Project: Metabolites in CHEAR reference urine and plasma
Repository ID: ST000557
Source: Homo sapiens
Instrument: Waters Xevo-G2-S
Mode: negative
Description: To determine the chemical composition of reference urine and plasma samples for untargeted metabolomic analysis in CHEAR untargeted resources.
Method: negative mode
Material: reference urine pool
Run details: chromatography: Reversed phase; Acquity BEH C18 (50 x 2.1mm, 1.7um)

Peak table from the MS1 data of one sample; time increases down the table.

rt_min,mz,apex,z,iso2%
1.87,473.009,1.6e4,-,-
1.87,809.026,1.6e4,-,-
1.87,905.037,1.6e4,-,-
1.87,516.996,1.6e4,-,-
1.87,639.012,1.5e4,-,-
1.87,127.003,1.5e4,-,-
1.87,452.992,1.5e4,-,-
1.87,463.026,1.5e4,-,-
1.87,479.002,1.5e4,-,-
1.87,456.994,1.4e4,-,-
1.87,484.994,1.4e4,-,-
1.87,647.005,1.4e4,-,-
1.87,745.014,1.2e4,-,-
1.87,635.003,1.2e4,-,-
1.87,506.996,1.2e4,-,-
1.87,212.044,1.2e4,-,-
1.87,877.015,1.1e4,-,-
1.87,413.025,1.1e4,-,-
1.87,799.015,1.1e4,-,-
1.87,783.014,1.1e4,-,-
1.87,733.036,1.1e4,-,-
1.87,200.998,9.7e3,-,-
1.87,827.028,9.2e3,-,-
1.87,185.006,8.3e3,-,-
1.89,417.002,3.0e4,-,-
1.89,331.177,2.4e4,-,-
1.89,499.006,2.2e4,-,-
1.89,513.016,2.1e4,-,-
1.89,757.017,1.8e4,-,-
1.89,267.011,1.8e4,-,-
1.89,581.006,1.8e4,-,-
1.89,573.008,1.7e4,-,-
1.89,773.026,1.7e4,-,-
1.89,477.002,1.6e4,-,-
1.89,379.004,1.6e4,-,-
1.89,681.015,1.6e4,-,-
1.89,683.014,1.4e4,-,-
1.89,831.037,1.4e4,-,-
1.89,434.991,1.3e4,-,-
1.89,431.022,1.3e4,-,-
1.89,450.991,1.3e4,-,-
1.89,558.996,1.2e4,-,-
1.89,364.997,1.2e4,-,-
1.89,953.040,1.2e4,-,-
1.89,444.995,1.2e4,-,-
1.89,238.993,1.1e4,-,-
1.89,226.993,9.4e3,-,-
1.89,436.001,9.3e3,-,-
1.91,119.035,3.3e4,-,-
1.91,175.984,2.3e4,-,-
1.91,381.154,2.3e4,-,-
1.91,594.166,2.0e4,-,-
1.91,80.965,1.9e4,-,-
1.91,291.959,1.8e4,-,-
1.91,94.030,1.7e4,-,-
1.91,531.015,1.5e4,-,-
1.91,689.124,1.4e4,-,-
1.91,771.026,1.4e4,-,-
1.91,833.035,1.3e4,-,-
1.91,565.003,1.3e4,-,-
1.91,631.271,1.3e4,-,-
1.91,601.007,1.3e4,-,-
1.91,344.997,1.2e4,-,-
1.91,542.997,1.0e4,-,-
1.91,1033.032,9.1e3,-,-
1.93,220.998,2.8e4,-,-
1.93,129.019,1.8e4,-,-
1.93,349.014,1.6e4,-,-
1.93,735.035,1.4e4,-,-
1.93,239.997,1.4e4,-,-
1.93,679.011,1.3e4,-,-
1.93,133.050,1.2e4,-,-
1.93,577.037,1.0e4,-,-
1.93,913.023,7.9e3,-,-
1.94,405.007,2.3e4,-,-
1.94,205.017,2.2e4,-,-
1.94,132.045,9.5e3,-,-
1.94,775.027,6.2e3,-,-
1.96,381.147,3.2e4,-,-
1.96,241.977,2.6e4,-,-
1.96,373.115,1.8e4,-,-
1.96,169.066,1.8e4,-,-
1.96,333.028,1.6e4,-,-
1.96,488.081,1.3e4,-,-
1.96,451.201,1.1e4,-,-
1.96,524.080,9.1e3,-,-
1.98,246.067,2.8e4,-,-
1.98,152.011,2.5e4,-,-
1.98,329.070,2.5e4,-,-
1.98,243.996,2.3e4,-,-
1.98,368.081,2.1e4,-,-
1.98,123.045,1.3e4,-,-
1.98,134.036,9.9e3,-,-
1.98,163.040,7.5e3,-,-
1.98,108.021,7.1e3,-,-
1.98,365.142,7.1e3,-,-
2.00,443.021,2.4e4,-,-
2.00,387.077,6.8e3,-,-
2.00,229.973,4.8e3,-,-
2.01,309.970,1.9e4,-,-
2.01,633.285,1.6e4,-,-
2.01,506.091,1.4e4,-,-
2.01,427.179,9.4e3,-,-
2.03,145.061,2.7e4,-,-
2.03,128.035,2.0e4,-,-
2.03,208.976,2.0e4,-,-
2.03,494.125,1.9e4,-,-
2.03,539.135,1.4e4,-,-
2.03,107.037,7.1e3,-,-
2.03,84.951,4.5e3,-,-
2.05,647.267,1.3e4,-,-
2.05,453.217,1.2e4,-,-
2.05,82.954,1.1e4,-,-
2.05,361.059,1.1e4,-,-
2.05,139.006,7.9e3,-,-
2.05,542.092,7.1e3,-,-
2.05,236.971,6.5e3,-,-
2.06,243.992,2.4e4,-,-
2.06,258.008,2.2e4,-,-
2.06,424.041,1.7e4,-,-
2.06,356.044,1.1e4,-,-
2.06,298.042,9.2e3,-,-
2.08,275.059,3.2e4,-,-
2.08,262.012,2.9e4,-,-
2.08,303.053,2.7e4,-,-
2.08,98.956,2.4e4,-,-
2.08,215.997,2.1e4,-,-
2.08,531.120,1.4e4,-,-
2.08,331.013,1.2e4,-,-
2.08,154.998,1.0e4,-,-
2.08,151.040,9.5e3,-,-
2.08,628.172,8.2e3,-,-
2.10,210.026,3.1e4,-,-
2.10,261.045,2.5e4,-,-
2.10,336.991,1.6e4,-,-
2.10,561.203,1.5e4,-,-
2.11,148.036,3.2e4,-,-
2.11,523.006,2.8e4,-,-
2.11,467.195,2.3e4,-,-
2.11,521.005,2.3e4,-,-
2.11,427.191,2.2e4,-,-
2.11,367.103,1.9e4,-,-
2.11,641.018,1.9e4,-,-
2.11,591.249,1.8e4,-,-
2.11,573.017,1.7e4,-,-
2.11,737.024,1.7e4,-,-
2.11,489.005,1.7e4,-,-
2.11,291.090,1.6e4,-,-
2.11,593.010,1.5e4,-,-
2.11,719.025,1.5e4,-,-
2.11,633.014,1.4e4,-,-
2.11,314.991,1.3e4,-,-
2.11,799.022,1.3e4,-,-
2.11,177.040,1.3e4,-,-
2.11,343.140,1.2e4,-,-
2.11,727.036,1.2e4,-,-
2.11,341.125,1.2e4,-,-
2.11,338.988,1.1e4,-,-
2.11,87.008,1.1e4,-,-
2.11,451.007,1.0e4,-,-
2.11,364.988,9.6e3,-,-
2.11,487.016,8.8e3,-,-
2.13,205.072,3.1e4,-,-
2.13,510.253,2.8e4,-,-
2.13,460.146,2.7e4,-,-
2.13,513.019,2.2e4,-,-
2.13,305.070,2.1e4,-,-
2.13,349.014,2.1e4,-,-
2.13,431.015,2.0e4,-,-
2.13,469.223,1.9e4,-,-
2.13,459.005,1.9e4,-,-
2.13,169.016,1.9e4,-,-
2.13,463.022,1.9e4,-,-
2.13,627.028,1.8e4,-,-
2.13,432.999,1.7e4,-,-
2.13,225.004,1.7e4,-,-
2.13,193.035,1.7e4,-,-
2.13,813.028,1.6e4,-,-
2.13,347.001,1.5e4,-,-
2.13,873.040,1.5e4,-,-
2.13,453.177,1.5e4,-,-
2.13,577.033,1.5e4,-,-
2.13,507.002,1.5e4,-,-
2.13,113.024,1.5e4,-,-
2.13,795.019,1.4e4,-,-
2.13,809.025,1.4e4,-,-
2.13,797.027,1.4e4,-,-
2.13,110.975,1.4e4,-,-
2.13,497.014,1.3e4,-,-
2.13,440.998,1.3e4,-,-
2.13,779.031,1.3e4,-,-
2.13,391.104,1.3e4,-,-
2.13,267.010,1.3e4,-,-
2.13,310.995,1.2e4,-,-
2.13,601.015,1.2e4,-,-
2.13,609.040,1.2e4,-,-
2.13,495.033,1.1e4,-,-
2.13,297.000,1.1e4,-,-
2.13,299.016,1.0e4,-,-
2.13,963.040,1.0e4,-,-
2.13,637.031,1.0e4,-,-
2.13,157.050,9.9e3,-,-
2.13,691.044,9.8e3,-,-
2.13,125.024,9.7e3,-,-
2.13,605.030,9.6e3,-,-
2.13,288.951,9.4e3,-,-
2.13,815.045,8.6e3,-,-
2.13,580.992,8.2e3,-,-
2.13,729.011,7.4e3,-,-
2.15,291.016,2.3e4,-,-
2.15,545.024,2.2e4,-,-
2.15,223.061,2.0e4,-,-
2.15,509.006,2.0e4,-,-
2.15,491.005,1.9e4,-,-
2.15,609.005,1.9e4,-,-
2.15,669.021,1.9e4,-,-
2.15,529.012,1.8e4,-,-
2.15,643.013,1.8e4,-,-
2.15,369.030,1.7e4,-,-
2.15,571.005,1.4e4,-,-
2.15,859.027,1.4e4,-,-
2.15,626.156,1.4e4,-,-
2.15,579.016,1.4e4,-,-
2.15,356.997,1.4e4,-,-
2.15,757.025,1.4e4,-,-
2.15,543.010,1.4e4,-,-
2.15,845.023,1.4e4,-,-
2.15,827.015,1.4e4,-,-
2.15,345.002,1.4e4,-,-
2.15,213.043,1.3e4,-,-
2.15,741.038,1.2e4,-,-
2.15,541.024,1.2e4,-,-
2.15,619.021,1.2e4,-,-
2.15,525.006,1.2e4,-,-
2.15,587.021,1.2e4,-,-
2.15,707.031,1.1e4,-,-
2.15,476.990,1.1e4,-,-
2.15,841.009,1.0e4,-,-
2.15,823.018,1.0e4,-,-
2.15,969.022,9.7e3,-,-
2.15,226.995,9.4e3,-,-
2.15,1055.039,9.2e3,-,-
2.15,533.016,8.2e3,-,-
2.15,532.989,8.1e3,-,-
2.15,266.986,7.8e3,-,-
2.15,921.049,7.4e3,-,-
2.16,399.007,2.7e4,-,-
2.16,531.009,2.5e4,-,-
2.16,595.022,2.3e4,-,-
2.16,563.015,2.2e4,-,-
2.16,623.015,2.1e4,-,-
2.16,663.011,2.0e4,-,-
2.16,677.023,2.0e4,-,-
2.16,541.010,2.0e4,-,-
2.16,607.010,1.9e4,-,-
2.16,717.025,1.9e4,-,-
2.16,599.007,1.8e4,-,-
2.16,621.012,1.8e4,-,-
2.16,659.019,1.8e4,-,-
2.16,701.018,1.8e4,-,-
2.16,555.005,1.8e4,-,-
2.16,193.090,1.7e4,-,-
2.16,763.017,1.7e4,-,-
2.16,473.146,1.6e4,-,-
2.16,639.015,1.6e4,-,-
2.16,264.992,1.6e4,-,-
2.16,470.999,1.6e4,-,-
2.16,645.029,1.6e4,-,-
2.16,755.014,1.5e4,-,-
2.16,651.012,1.5e4,-,-
2.16,526.996,1.5e4,-,-
2.16,511.000,1.5e4,-,-
2.16,871.027,1.5e4,-,-
2.16,711.019,1.5e4,-,-
2.16,465.004,1.5e4,-,-
2.16,667.024,1.5e4,-,-
2.16,825.024,1.4e4,-,-
2.16,406.997,1.4e4,-,-
2.16,324.993,1.4e4,-,-
2.16,741.017,1.4e4,-,-
2.16,787.015,1.3e4,-,-
2.16,566.999,1.3e4,-,-
2.16,553.009,1.3e4,-,-
2.16,909.023,1.3e4,-,-
2.16,617.013,1.3e4,-,-
2.16,583.015,1.3e4,-,-
2.16,561.019,1.2e4,-,-
2.16,791.041,1.2e4,-,-
2.16,749.005,1.2e4,-,-
2.16,386.989,1.2e4,-,-
2.16,693.025,1.2e4,-,-
2.16,967.030,1.2e4,-,-
2.16,446.992,1.1e4,-,-
2.16,857.032,1.1e4,-,-
2.16,867.036,1.1e4,-,-
2.16,987.040,1.1e4,-,-
2.16,973.040,1.0e4,-,-
2.16,292.987,8.1e3,-,-
2.18,191.056,3.1e4,-,-
2.18,133.014,2.8e4,-,-
2.18,471.243,2.8e4,-,-
2.18,389.181,2.4e4,-,-
2.18,613.014,2.1e4,-,-
2.18,269.067,2.0e4,-,-
2.18,759.028,1.8e4,-,-
2.18,629.003,1.5e4,-,-
2.18,679.015,1.5e4,-,-
2.18,649.005,1.5e4,-,-
2.18,781.027,1.5e4,-,-
2.18,739.018,1.5e4,-,-
2.18,703.019,1.4e4,-,-
2.18,264.990,1.4e4,-,-
2.18,589.018,1.4e4,-,-
2.18,931.034,1.3e4,-,-
2.18,665.021,1.2e4,-,-
2.18,917.035,1.2e4,-,-
2.18,653.017,1.1e4,-,-
2.18,727.004,1.1e4,-,-
2.18,723.044,9.5e3,-,-
2.18,965.038,9.1e3,-,-
2.18,496.991,9.0e3,-,-
2.18,757.005,7.9e3,-,-
2.20,276.999,3.1e4,-,-
2.20,705.022,1.8e4,-,-
2.20,611.011,1.5e4,-,-
2.20,733.031,1.5e4,-,-
2.20,640.134,1.5e4,-,-
2.20,753.011,1.3e4,-,-
2.20,579.094,1.1e4,-,-
2.20,591.020,1.1e4,-,-
2.20,689.035,1.0e4,-,-
2.20,534.991,9.6e3,-,-
2.20,993.026,9.2e3,-,-
2.20,452.983,9.2e3,-,-
2.20,949.045,9.1e3,-,-
2.20,590.992,8.9e3,-,-
2.22,773.017,1.5e4,-,-
2.22,542.999,1.2e4,-,-
2.22,927.027,1.1e4,-,-
2.22,903.026,1.0e4,-,-
2.22,357.083,9.9e3,-,-
2.24,232.977,3.0e4,-,-
2.24,663.000,1.5e4,-,-
2.24,156.996,1.2e4,-,-
2.24,446.113,9.4e3,-,-
2.25,250.111,2.3e4,-,-
2.25,429.195,2.0e4,-,-
2.25,551.006,1.2e4,-,-
2.25,307.138,1.2e4,-,-
2.25,566.993,1.2e4,-,-
2.25,925.038,9.7e3,-,-
2.27,279.098,3.0e4,-,-
2.27,445.190,2.2e4,-,-
2.27,259.008,2.2e4,-,-
2.27,304.013,2.2e4,-,-
2.27,258.044,2.1e4,-,-
2.27,270.006,2.0e4,-,-
2.27,442.191,1.8e4,-,-
2.27,246.992,1.8e4,-,-
2.27,526.247,1.4e4,-,-
2.27,349.020,1.2e4,-,-
2.27,841.025,1.2e4,-,-
2.27,626.992,9.5e3,-,-
2.27,919.021,9.3e3,-,-
2.29,325.096,3.0e4,-,-
2.29,485.166,2.9e4,-,-
2.29,556.998,1.5e4,-,-
2.29,529.002,1.4e4,-,-
2.29,725.010,1.3e4,-,-
2.29,833.023,1.3e4,-,-
2.29,783.033,1.3e4,-,-
2.29,861.033,1.1e4,-,-
2.29,308.078,1.1e4,-,-
2.29,478.993,1.0e4,-,-
2.29,983.027,9.2e3,-,-
2.29,442.990,7.9e3,-,-
2.30,243.992,2.6e4,-,-
2.30,228.034,2.5e4,-,-
2.30,755.016,1.8e4,-,-
2.30,213.004,1.6e4,-,-
2.30,493.003,1.5e4,-,-
2.30,226.993,1.4e4,-,-
2.30,735.030,1.3e4,-,-
2.30,473.009,1.3e4,-,-
2.30,500.994,1.1e4,-,-
2.30,701.027,1.1e4,-,-
2.30,891.031,1.1e4,-,-
2.30,783.011,1.1e4,-,-
2.30,835.033,1.0e4,-,-
2.30,568.994,9.2e3,-,-
2.30,364.176,8.9e3,-,-
2.30,520.993,8.8e3,-,-
2.30,839.016,8.0e3,-,-
2.32,243.018,2.6e4,-,-
2.32,425.146,1.9e4,-,-
2.32,457.002,1.5e4,-,-
2.32,362.159,1.5e4,-,-
2.32,731.002,1.4e4,-,-
2.32,713.003,1.4e4,-,-
2.32,337.056,1.4e4,-,-
